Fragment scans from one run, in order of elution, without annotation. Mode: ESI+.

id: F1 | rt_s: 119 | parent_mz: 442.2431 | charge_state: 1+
379.175: 100
347.149: 29
361.165: 25
329.139: 24
237.076: 21
380.178: 13
312.927: 11
312.963: 11
312.945: 10
312.983: 10
312.913: 9
277.143: 8
275.127: 8
442.239: 8
301.143: 7
333.168: 6
313.004: 5
312.899: 5
313.029: 5
319.154: 5
241.137: 5
180.145: 4
316.877: 4
139.961: 4

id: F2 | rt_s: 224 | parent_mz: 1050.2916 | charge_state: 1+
623.263: 100
521.195: 42
136.062: 19
348.070: 17
624.267: 17
261.127: 15
159.059: 8
345.133: 5
522.197: 4
503.184: 4
426.154: 4
363.143: 3
605.251: 3
341.093: 3
312.919: 2
312.935: 2
623.306: 2
312.905: 2
312.891: 1
512.091: 1
382.164: 1
427.156: 1

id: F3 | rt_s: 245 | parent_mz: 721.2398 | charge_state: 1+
623.263: 100
261.127: 51
624.267: 21
605.253: 18
359.104: 16
606.256: 4
262.130: 3
345.134: 3
184.097: 1
243.116: 1
183.042: 1
360.107: 1

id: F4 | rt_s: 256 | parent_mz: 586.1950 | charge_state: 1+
345.133: 100
206.048: 58
317.138: 34
118.032: 25
363.144: 19
224.059: 19
144.066: 16
346.136: 10
299.128: 7
178.053: 3
289.143: 3
364.147: 3
106.050: 3
275.128: 3
190.071: 2
128.034: 2
327.123: 2
318.141: 2
123.081: 2
312.945: 2
271.132: 2
115.075: 2
568.183: 2
309.112: 2
281.117: 2
253.122: 2
207.051: 2
312.931: 2

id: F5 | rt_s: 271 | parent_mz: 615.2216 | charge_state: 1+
218.048: 100
236.059: 88
345.133: 77
200.037: 55
118.032: 33
363.144: 21
317.138: 14
136.043: 10
346.137: 9
138.055: 7
562.174: 7
355.320: 7
156.065: 7
480.168: 6
219.052: 5
237.062: 4
364.147: 3
172.042: 3
580.187: 3
563.180: 3
299.127: 3
201.041: 3
101.023: 2
318.141: 2
155.010: 2
184.060: 2
289.143: 2
255.138: 1

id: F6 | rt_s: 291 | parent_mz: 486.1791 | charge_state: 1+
345.133: 100
433.131: 66
451.142: 30
405.136: 20
363.144: 17
317.138: 15
327.122: 14
346.137: 12
299.127: 11
415.121: 11
434.135: 9
365.105: 5
452.145: 5
283.133: 5
371.131: 5
203.070: 4
389.141: 4
281.117: 4
469.153: 4
209.078: 3
255.138: 2
301.144: 2
237.127: 2
309.112: 2
265.122: 2
253.122: 2
364.147: 2
387.127: 2

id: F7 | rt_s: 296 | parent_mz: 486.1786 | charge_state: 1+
345.133: 100
433.131: 69
451.142: 29
405.137: 19
317.138: 16
363.144: 15
346.137: 13
327.123: 12
299.128: 11
415.121: 9
434.135: 9
209.078: 7
371.131: 6
281.117: 5
283.132: 4
365.105: 4
307.064: 4
452.145: 4
271.132: 4
137.057: 4
469.153: 3
389.141: 3
309.112: 3
255.138: 3
297.131: 2
318.141: 2
237.127: 2
387.126: 2

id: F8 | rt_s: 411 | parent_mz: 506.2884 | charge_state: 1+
449.227: 100
431.217: 24
450.231: 14
123.080: 5
432.221: 3
113.060: 3
101.060: 3
351.252: 3
111.081: 3
465.208: 2
369.261: 2
109.065: 2
329.268: 1
169.086: 1
137.096: 1
506.287: 1
195.003: 1
115.075: 1
181.122: 1
139.075: 1
464.204: 1

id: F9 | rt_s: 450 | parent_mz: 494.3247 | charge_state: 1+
339.289: 100
340.293: 18
123.080: 11
353.305: 10
101.060: 7
113.060: 7
109.065: 7
123.041: 6
115.075: 6
494.318: 5
121.101: 4
339.310: 3
111.080: 3
139.075: 3
119.086: 3
109.101: 3
123.116: 3
169.086: 2
156.042: 2
137.096: 2
339.320: 2
209.078: 2
354.310: 2
133.101: 2
249.109: 2
131.070: 2
155.010: 2
278.248: 2

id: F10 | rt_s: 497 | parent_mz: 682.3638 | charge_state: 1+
581.243: 100
637.305: 44
584.252: 35
525.180: 19
582.246: 19
583.250: 13
528.189: 12
585.254: 11
355.320: 11
123.041: 9
638.309: 8
527.186: 8
640.314: 8
356.323: 7
123.080: 7
526.184: 6
137.057: 6
209.078: 5
529.190: 5
540.469: 5
255.120: 4
393.086: 4
109.101: 4
469.118: 3
193.083: 3
395.087: 3
113.059: 3
205.083: 3

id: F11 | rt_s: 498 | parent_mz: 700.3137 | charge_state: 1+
659.287: 100
660.290: 25
700.314: 18
164.008: 1

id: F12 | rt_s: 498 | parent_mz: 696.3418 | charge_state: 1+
581.243: 100
637.305: 28
525.180: 27
582.246: 19
554.484: 19
555.488: 6
638.308: 6
526.182: 3
393.086: 3
469.117: 3
123.041: 1
337.023: 1
123.080: 1
553.481: 1
313.273: 1

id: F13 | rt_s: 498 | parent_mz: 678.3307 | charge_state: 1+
581.242: 100
525.180: 36
637.305: 19
582.246: 17
537.487: 14
526.183: 5
393.086: 4
638.308: 4
469.118: 3
337.023: 2
538.491: 1

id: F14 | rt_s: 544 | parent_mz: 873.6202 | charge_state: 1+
455.313: 100
441.297: 94
442.301: 12
456.317: 11
482.323: 5
496.339: 3
315.156: 3
455.280: 3
441.266: 2
242.978: 2
455.346: 2
123.042: 2
329.173: 1
527.947: 1
676.310: 1
288.004: 1
147.021: 1
213.967: 1
124.072: 1
197.999: 1
109.096: 1
174.223: 1
279.809: 1
190.000: 1
148.156: 1

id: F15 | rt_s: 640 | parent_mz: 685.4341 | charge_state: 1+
685.435: 100
123.041: 22
523.470: 13
253.105: 12
137.057: 11
545.455: 10
181.083: 9
255.121: 8
195.099: 8
164.008: 8
470.740: 7
532.481: 6
179.068: 6
416.878: 6
427.745: 6
241.101: 5
159.844: 5

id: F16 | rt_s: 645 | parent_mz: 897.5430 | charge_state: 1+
286.990: 100
897.543: 34
226.951: 5
305.001: 5
287.994: 4
328.016: 4
268.980: 3
437.203: 3
762.501: 2
599.257: 2
479.251: 2
158.964: 1
828.466: 1
123.041: 1

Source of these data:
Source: Streptomyces sp.
MS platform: Q Exactive
Preparation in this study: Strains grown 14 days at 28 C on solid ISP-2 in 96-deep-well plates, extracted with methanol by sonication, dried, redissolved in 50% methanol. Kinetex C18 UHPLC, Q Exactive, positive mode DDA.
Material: culture extract
Medium: ISP-2 agar
Time: 14 days
Extract: methanol
Method: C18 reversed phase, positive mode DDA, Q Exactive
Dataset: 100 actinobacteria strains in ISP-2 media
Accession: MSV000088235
